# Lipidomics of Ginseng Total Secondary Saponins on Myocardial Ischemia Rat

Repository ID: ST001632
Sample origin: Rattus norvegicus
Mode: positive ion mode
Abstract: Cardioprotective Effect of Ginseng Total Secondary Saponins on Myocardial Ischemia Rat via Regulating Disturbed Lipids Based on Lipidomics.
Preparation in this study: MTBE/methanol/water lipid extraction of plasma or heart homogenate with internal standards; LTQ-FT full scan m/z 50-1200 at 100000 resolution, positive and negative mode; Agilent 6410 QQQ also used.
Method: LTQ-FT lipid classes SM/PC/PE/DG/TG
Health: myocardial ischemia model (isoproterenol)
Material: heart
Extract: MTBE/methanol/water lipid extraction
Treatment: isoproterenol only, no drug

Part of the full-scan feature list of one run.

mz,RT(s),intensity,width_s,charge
679.511,199,4.5e4,5,1
724.568,199,4.4e3,4,-
701.493,200,5.0e4,7,1
696.537,200,1.4e4,4,-
809.621,205,8.0e3,5,-
814.577,206,6.4e4,5,1
792.595,206,1.5e4,5,1
927.662,211,1.4e4,7,1
823.301,229,4.4e3,5,-
590.237,331,2.3e4,5,1
594.160,386,1.8e4,5,1
663.290,402,6.6e3,12,-
440.337,402,5.7e3,4,-
603.269,411,4.1e4,21,1
625.251,412,2.0e4,10,1
620.295,412,2.0e4,22,1
647.232,412,5.1e3,9,-
542.324,417,1.5e4,6,1
815.580,419,1.4e4,19,-
468.308,419,1.2e4,6,-
500.277,421,2.7e4,7,1
518.324,421,1.0e4,6,1
522.259,421,7.4e3,5,-
524.277,424,7.3e3,4,-
614.329,425,3.4e4,6,1
619.285,425,1.3e4,6,-
597.303,425,1.2e4,5,-
662.329,425,9.5e3,7,-
638.329,429,1.6e5,5,1
643.285,429,4.2e4,6,1
621.303,429,3.5e4,6,1
665.267,429,7.2e3,6,-
792.595,430,1.2e4,29,1
603.293,430,6.7e3,6,-
570.282,432,4.3e4,6,1
522.283,432,1.3e4,6,-
568.264,434,8.1e3,7,-
546.282,435,3.6e4,6,1
701.493,437,4.0e4,16,1
814.577,437,3.8e4,18,-
614.330,437,1.7e4,7,1
927.661,437,7.5e3,37,1
696.537,437,7.4e3,49,-
619.285,437,6.4e3,4,-
597.303,437,5.2e3,6,-
494.324,438,3.6e4,8,1
679.511,438,2.4e4,18,1
809.622,438,6.0e3,17,-
516.306,438,5.6e3,7,-
482.324,439,9.7e3,6,-
603.293,439,6.8e3,6,-
664.345,443,7.4e3,5,-
690.249,443,6.7e3,8,-
574.314,444,1.0e4,4,-
630.192,444,7.1e3,8,-
520.325,447,2.5e4,5,-
568.339,448,7.8e5,7,1
542.322,448,6.9e4,4,-
590.321,448,5.1e4,6,-
520.340,449,1.2e6,5,1
544.339,450,2.0e6,8,1
1063.673,450,1.2e5,5,1
1087.673,450,9.5e4,6,1
566.322,450,5.3e4,4,-
1069.625,452,1.6e5,6,1
544.325,452,5.1e4,8,-
544.316,452,1.9e4,4,-
526.279,452,1.9e4,10,-
544.353,452,1.8e4,7,-
544.316,452,1.6e4,9,-
544.358,452,1.1e4,9,-
526.293,454,6.7e5,8,1
1051.578,454,1.8e5,5,1
478.293,456,6.1e4,6,-
1027.578,456,2.6e5,8,1
979.578,456,9.6e4,5,1
502.280,456,3.6e4,3,-
502.309,456,1.1e4,7,-
1003.578,457,5.0e5,6,1
502.293,458,1.2e6,7,1
520.340,460,7.9e5,5,1
1045.625,460,9.6e4,10,1
1021.626,460,8.0e4,8,1
502.280,460,5.0e4,5,-
1051.578,462,4.6e4,5,-
502.293,466,8.6e5,5,1
570.355,466,2.1e5,5,1
478.293,466,8.2e4,5,1
979.578,466,7.2e4,5,-
1003.578,467,2.7e5,5,1
524.275,467,4.2e4,9,-
1025.560,467,1.9e4,5,-
1029.594,469,6.9e4,6,1
1055.610,470,3.7e4,4,-
496.327,470,2.2e4,3,-
528.308,471,4.3e5,5,1
1023.641,471,4.3e4,5,1
997.625,471,3.4e4,6,-
496.340,472,1.0e6,5,1
518.322,472,5.4e4,7,1
550.290,472,3.6e4,5,-
524.298,472,3.2e4,4,-
514.293,472,3.0e4,5,-
991.672,472,2.7e4,4,-
701.493,472,2.0e4,20,-
522.336,472,9.8e3,5,-
815.581,473,1.1e4,12,-
546.355,475,6.6e4,6,1
466.293,476,2.3e4,6,-
814.577,476,1.9e4,18,-
454.293,478,3.6e4,6,-
490.293,478,3.4e4,6,-
679.511,478,1.8e4,16,-
473.266,478,1.6e4,5,-
792.596,478,1.1e4,12,-
485.287,480,1.4e4,7,-
504.308,481,2.6e4,10,-
530.315,481,7.3e3,7,-
570.355,482,6.8e4,7,-
522.334,483,1.1e4,12,-
496.339,485,2.1e6,6,1
991.672,485,1.7e5,4,1
518.322,485,1.5e5,6,1
497.331,485,1.3e4,6,-
1017.688,486,4.5e4,6,-
1023.641,487,2.5e4,9,1
949.625,488,2.4e4,6,1
522.355,490,1.3e6,6,1
454.293,490,3.0e5,5,1
528.308,490,2.9e5,5,1
544.337,490,7.3e4,8,1
975.641,490,6.7e4,5,1
981.594,490,4.1e4,4,1
907.578,490,4.0e4,5,1
1049.657,490,3.2e4,4,1
476.275,490,3.2e4,4,-
1043.705,490,2.5e4,4,-
1001.656,494,7.9e3,11,-
480.308,495,1.4e5,7,1
814.577,495,2.9e4,8,-
679.511,495,2.6e4,11,1
792.595,495,1.6e4,9,-
809.622,495,1.4e4,5,-
554.324,495,1.4e4,8,-
528.329,495,1.1e4,7,-
502.290,495,2.0e4,7,-
572.371,499,1.4e5,7,1
702.496,499,8.7e3,14,-
442.293,501,3.6e4,5,-
425.266,501,2.8e4,6,-
946.614,501,1.3e4,4,-
524.362,501,1.1e4,6,-
522.342,502,1.5e4,9,1
954.583,503,1.6e4,7,-
530.324,504,4.8e5,7,1
1059.641,504,5.3e4,7,1
1051.673,504,1.8e4,5,-
1009.626,506,3.2e4,7,1
482.360,507,3.6e4,8,-
548.371,508,3.3e4,7,-
480.309,510,1.1e5,9,1
502.290,510,1.7e4,9,-
572.371,511,4.1e4,7,-
403.233,512,1.4e5,5,1
425.215,512,6.8e4,5,-
827.440,512,5.6e4,5,1
644.208,512,4.8e4,5,1
679.511,512,3.0e4,29,-
712.195,512,2.8e4,20,-
420.259,512,2.4e4,4,-
822.484,512,1.1e4,6,-
552.306,513,6.4e4,7,1
704.266,513,3.2e4,5,1
506.324,513,2.4e4,4,-
712.245,513,1.9e4,4,1
440.314,513,1.6e4,4,-
1059.642,514,2.0e4,6,-
574.287,514,6.7e3,10,-
510.355,517,5.8e4,7,1
403.232,517,1.9e4,13,-
548.371,518,2.0e4,7,-
618.361,521,8.9e4,6,1
623.316,521,3.8e4,6,1
468.308,521,2.5e4,11,-
645.298,521,9.2e3,5,-
601.334,522,6.1e4,6,1
508.376,522,3.8e4,6,1
583.324,522,2.6e4,5,-
518.324,523,9.4e3,5,-
814.577,526,4.8e4,27,-
680.514,526,1.5e4,11,-
713.198,526,1.4e4,17,-
440.373,526,8.8e3,7,-
544.340,526,5.6e3,19,-
526.314,527,1.3e5,6,1
548.296,527,2.2e4,7,-
411.287,528,5.8e3,5,-
713.248,528,5.6e3,12,-
556.340,531,2.7e4,6,1
701.493,532,4.2e4,28,1
